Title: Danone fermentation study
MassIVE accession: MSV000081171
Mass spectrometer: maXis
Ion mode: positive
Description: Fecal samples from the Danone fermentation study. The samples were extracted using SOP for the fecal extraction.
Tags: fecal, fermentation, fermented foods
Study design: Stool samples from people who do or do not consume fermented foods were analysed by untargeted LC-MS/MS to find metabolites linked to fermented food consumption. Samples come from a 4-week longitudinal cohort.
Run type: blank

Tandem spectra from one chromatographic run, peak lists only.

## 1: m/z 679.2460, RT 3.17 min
365.1360	100
366.1392	57
337.1042	55
338.1090	12
243.0934	11
495.0933	7
368.1412	7
429.0046	7
153.0860	6
339.0906	6
492.9357	6
365.0388	5
646.8996	5
417.0835	5
241.0420	4
226.1246	4
246.0952	4
279.0417	4
652.5922	4
285.0646	4
578.9001	4
633.8546	4
365.1903	4
457.9854	4
541.1343	4
572.7365	4
578.2157	4
581.1379	4
606.2377	4
339.1858	4
103.0362	3
365.0708	3
543.3325	3
591.9620	3
361.2406	3
365.4006	3

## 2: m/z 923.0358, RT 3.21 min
789.9913	100
677.9693	70
247.9348	33
678.9774	30
341.9436	30
321.9308	29
565.9630	28
246.9186	26
319.9342	21
453.9485	14
790.9820	13
339.9424	12
431.9535	10
87.0098	10
299.9224	10
212.9188	10
250.9091	10
565.9236	10
297.9345	10
770.0291	9
248.9207	9
523.9650	9
545.9590	9
133.9835	9
232.9248	8
236.9608	8
214.1148	8
238.9531	8
245.9363	8
657.9777	8
268.9240	8
340.9210	8
411.9699	8
598.4896	8
227.9197	8
342.9291	8

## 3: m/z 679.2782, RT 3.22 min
365.1364	100
337.1047	29
366.1464	27
338.1066	14
366.0809	4
308.7844	3
400.0830	3
578.0141	3
485.8802	3
510.1106	3

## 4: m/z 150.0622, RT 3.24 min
105.0324	100
150.0621	67
126.0428	12
129.9924	12
106.0360	8
132.0023	8
89.0636	8

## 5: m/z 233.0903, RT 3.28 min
179.0009	100
105.0318	65
215.0189	39
113.9659	25
211.8086	25
163.0258	24
218.0769	24
105.0168	23
163.0707	20
193.0472	20
141.0505	19
106.0368	17
165.0808	16

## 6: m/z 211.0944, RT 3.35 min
149.0587	100
105.0346	13
188.9270	12
169.1977	11
153.0925	11
208.0483	7
165.0275	6
195.1741	6
84.9599	6
146.0002	6
160.9956	6
201.0044	4

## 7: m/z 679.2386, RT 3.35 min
365.1377	100
337.1064	43
366.1425	24
338.1246	4
105.0266	4
339.1186	3
452.8235	3
423.4342	3
459.1146	3

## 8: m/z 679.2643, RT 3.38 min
365.1350	100
337.1038	31
366.1410	20
338.1037	5
337.0607	4
366.0799	3
301.2975	3
484.8669	3
618.9470	3

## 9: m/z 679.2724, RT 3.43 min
365.1336	100
337.1024	52
366.1406	23
338.1134	10
451.0508	4
234.8565	4
325.0118	4
371.7855	4
468.8089	4
501.0135	4
607.7826	3
224.9410	3
160.9943	3
361.4342	3
514.2391	3

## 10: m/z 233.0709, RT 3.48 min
215.0231	100
105.0337	86
215.0752	54
119.0280	29
182.9949	28
212.9515	27
223.0668	27
123.0755	24
195.1148	23
200.9982	21
106.0380	19

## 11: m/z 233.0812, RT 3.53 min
233.0786	100
105.0354	18
209.0648	10
197.0069	9
125.0218	7
210.0649	6
163.0828	6
223.0678	5
212.0112	5
167.0735	5
134.0352	4
210.0213	4
215.0120	4
168.0835	4
214.0340	4
160.9837	3
212.9521	3
95.0861	3
191.9533	3

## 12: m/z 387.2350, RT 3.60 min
387.2319	100
371.9734	19
366.0185	17
336.0574	15
215.0267	14
372.8884	14
285.0995	13
362.0478	13
296.8477	13
363.0738	13
267.0541	12
332.0067	12
385.2133	12
288.9114	12
290.0541	12
335.1112	11
242.9142	10
331.0112	10
246.9709	10
327.0859	10
215.0601	9
265.1627	9
254.9868	9
263.0566	9
363.2405	9
359.8832	8
140.0685	8
366.9389	8
368.2778	8
313.0196	7
297.2049	7
312.8985	7

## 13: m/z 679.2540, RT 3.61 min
365.1352	100
337.1043	60
366.1387	28
338.1038	18
391.0852	4
149.0455	3
283.0270	3
366.0959	3
407.8327	3
450.1101	3
595.9769	3

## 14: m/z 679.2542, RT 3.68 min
365.1375	100
337.1075	60
366.1394	18
338.1072	13
412.9346	5
513.4337	3
362.8545	3
434.8868	3
201.0077	3
367.0802	3
337.0216	3
651.8792	3
288.0791	3

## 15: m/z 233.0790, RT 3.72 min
233.0772	100
209.0701	14
222.0224	12
197.0120	10
179.0015	10
209.9634	9
209.9305	7
220.0063	7
215.0194	7
218.9903	6
105.0357	6
82.0255	5
107.0403	5
172.9526	5

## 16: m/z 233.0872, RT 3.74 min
105.0331	100
197.0154	51
189.9837	37
212.0861	35
174.0576	32
230.0803	26
199.0936	25
132.0903	24
132.9862	24
178.9650	24
207.0489	23
229.0747	23
215.0237	20
226.8822	20
216.0251	19

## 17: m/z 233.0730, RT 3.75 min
105.0324	100
215.0250	93
209.0688	55
178.9986	45
197.0166	44
201.0747	37
77.0378	33
216.0265	33
169.0191	32
151.0399	30
214.9827	30
160.9913	26

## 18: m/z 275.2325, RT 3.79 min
275.2347	100
102.0524	13
123.8441	12
162.0777	11
98.0611	11
163.0720	11
105.0347	10
253.0331	10
258.2056	10
179.1389	9
228.1412	9
250.9378	9
234.9285	8
146.0750	7
163.1052	7
161.7956	6
179.0056	6
198.9925	6
238.0438	6
116.0707	6
117.0948	6
118.9186	6
172.9540	6
168.9870	6
129.0725	6
197.0156	6
98.9826	5
158.9261	5
149.0428	5
253.0809	5
255.0909	5
229.9983	5
247.0491	5

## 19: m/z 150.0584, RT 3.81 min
105.0336	100
122.0196	12
98.9738	12
137.0600	12
104.0029	9
106.0337	7
95.0452	6

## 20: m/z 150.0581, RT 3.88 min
105.0326	100
128.0196	26
116.0185	24
140.9786	14
88.0146	10

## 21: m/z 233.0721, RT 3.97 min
105.0307	100
85.9389	47
210.9419	46
218.0622	38
193.9714	35
179.9968	31
197.0112	29
178.9961	28
211.0097	24
215.0187	23

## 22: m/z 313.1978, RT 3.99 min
149.0602	100
105.0339	11
313.2003	10

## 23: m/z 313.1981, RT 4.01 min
149.0601	100
313.1957	18
105.0348	11
150.0611	5

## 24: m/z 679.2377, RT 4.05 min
365.1346	100
337.1061	83
366.1372	21
338.1054	15
337.0373	6
507.0392	5
495.1003	5
296.9408	4
343.8602	4
366.0702	4
597.3450	4
367.1388	4
563.0760	4
194.9348	4
125.1226	4
382.0636	3
504.6849	3
279.1183	3
421.9620	3
286.7583	3

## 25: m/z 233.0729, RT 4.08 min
105.0341	100
215.0159	55
173.0955	50
203.0679	45
192.9713	39
205.9597	39
217.9935	39
154.1267	38
168.9405	38
186.9241	38
209.0664	38
204.1044	36
209.9517	34
215.1581	34

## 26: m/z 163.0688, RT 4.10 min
105.0323	100
138.0651	83
138.1314	35
138.0191	28

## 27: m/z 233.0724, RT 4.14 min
105.0325	100
163.0242	31
209.0681	26
205.0089	25
218.0610	24
186.9615	23
163.0779	21
229.9542	19
77.0371	18
164.9981	17
192.9835	17
215.0258	17
175.0848	16
186.9272	16
149.0584	13
172.9525	12
190.9902	12
228.0380	12
197.0149	11

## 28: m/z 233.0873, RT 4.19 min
215.0284	100
105.0260	65
218.0682	65
164.0181	60
175.0758	60
209.0593	58
106.0366	56
198.8900	54
197.0073	52
216.0239	50

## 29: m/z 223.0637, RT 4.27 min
223.0662	100
209.0089	48
172.9479	22
207.0295	22
118.9229	18
187.9377	16
167.0557	15
150.0584	13
121.1037	13
173.9942	12
181.1331	11
92.9866	11
105.0310	11
138.9685	11
199.0445	11
99.0413	10
180.0026	10
205.0563	9
208.0260	9
151.0222	8
166.1373	8
200.9709	8
219.0886	7

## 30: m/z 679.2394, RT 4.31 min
365.1349	100
337.1041	46
366.1367	15
367.1434	4
332.8128	4
413.1141	4
573.2842	3
568.7596	3

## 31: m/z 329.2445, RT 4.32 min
149.0587	100
105.0315	11
249.9800	7
112.0778	6
172.9437	5
327.0731	5
231.8591	4
319.3913	4
106.0367	4
127.0152	4
237.0517	4
267.0595	4
154.9376	3
265.0961	3
293.8685	3
125.0594	3
228.9179	3
290.8620	3

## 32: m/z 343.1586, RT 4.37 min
163.0752	100
105.0325	26
164.0792	15
128.0412	5
303.1544	4
205.0391	4
256.9138	4
190.9537	3
219.9510	3
202.0382	3

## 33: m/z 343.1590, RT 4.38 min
163.0750	100
164.0796	23
105.0334	20
150.0479	4
141.0161	3

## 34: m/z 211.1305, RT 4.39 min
149.0593	100
105.0315	32
211.1305	22
172.9632	11
187.1344	11
150.0634	11
102.9709	10
143.9980	9
168.9449	9
197.0144	8
148.9738	8
173.1192	8
97.0961	7
156.0154	6
149.0380	6
118.9189	5
193.9291	5
195.1272	5

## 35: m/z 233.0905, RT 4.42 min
209.0648	100
192.9581	52
197.0088	52
134.0401	48
135.0870	44
172.9478	38
145.1001	36
209.9326	35
212.9436	32
223.9457	32
206.9933	29

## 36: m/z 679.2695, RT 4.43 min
365.1361	100
337.1009	41
366.1372	30
338.1088	12
567.0781	7
338.1521	5
354.8559	5
118.9963	5
368.4235	5
463.9265	4
523.5524	4
366.2628	4
284.8468	4
364.1068	4
500.9467	4
557.9552	4
643.3019	4
652.0035	4
158.0294	4
351.7754	4
134.9271	4
504.9074	4
507.4351	4
587.9799	3
676.0911	3
368.1115	3
390.4548	3
575.0372	3
489.5394	3
498.7879	3
625.5698	3
657.9775	3
335.2272	3
361.0585	3
528.7446	3
620.9699	3

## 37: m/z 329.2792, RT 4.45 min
329.2824	100
149.0579	80
240.2348	74
105.0339	13
241.2390	12
327.1270	10
282.0953	9
327.1947	9
278.1415	9
158.1048	8
178.0876	7
239.0359	7
288.0122	7
301.1255	7
149.0023	6
189.0094	6
121.0289	6
132.9863	6
252.9966	5
129.1050	5
134.9568	5
257.1070	5
271.0979	5
220.9208	4
303.1885	4
312.2738	4
313.2475	4
324.9222	4
142.9428	4
268.2806	4
295.2210	4
301.0284	4
306.1271	4
313.1633	4

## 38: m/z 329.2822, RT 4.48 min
149.0596	100
240.2319	71
329.2777	44
105.0320	17
241.2346	11
192.1466	9
115.0812	8
296.9854	7
298.8241	7
242.2458	7
289.9343	6
308.0236	6
158.9298	6
288.1094	6
314.0357	6
215.0182	6
256.9430	6
183.1708	5
194.7739	5
307.9608	5
323.1294	5

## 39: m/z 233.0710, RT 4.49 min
218.0676	100
215.0292	68
214.9428	52
162.0046	40
163.0738	39
209.9861	39
166.9166	27
118.9211	26

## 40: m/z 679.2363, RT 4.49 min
365.1361	100
337.1082	83
366.1382	24
338.1066	19
103.1134	6
362.1834	5
289.1416	5
364.9132	5
447.0291	5
257.9041	5
608.0840	5
365.0705	4
409.0303	4
401.0823	4
552.7935	4
154.9376	4
366.9024	4
376.8580	4
475.0457	4
366.1051	4
409.4856	4
653.4351	4
335.8528	4
391.0727	4
215.0176	3
373.0851	3
387.1264	3
438.7459	3
337.0285	3
367.1397	3
442.9272	3
582.4777	3
620.9531	3
181.0861	3
428.9361	3
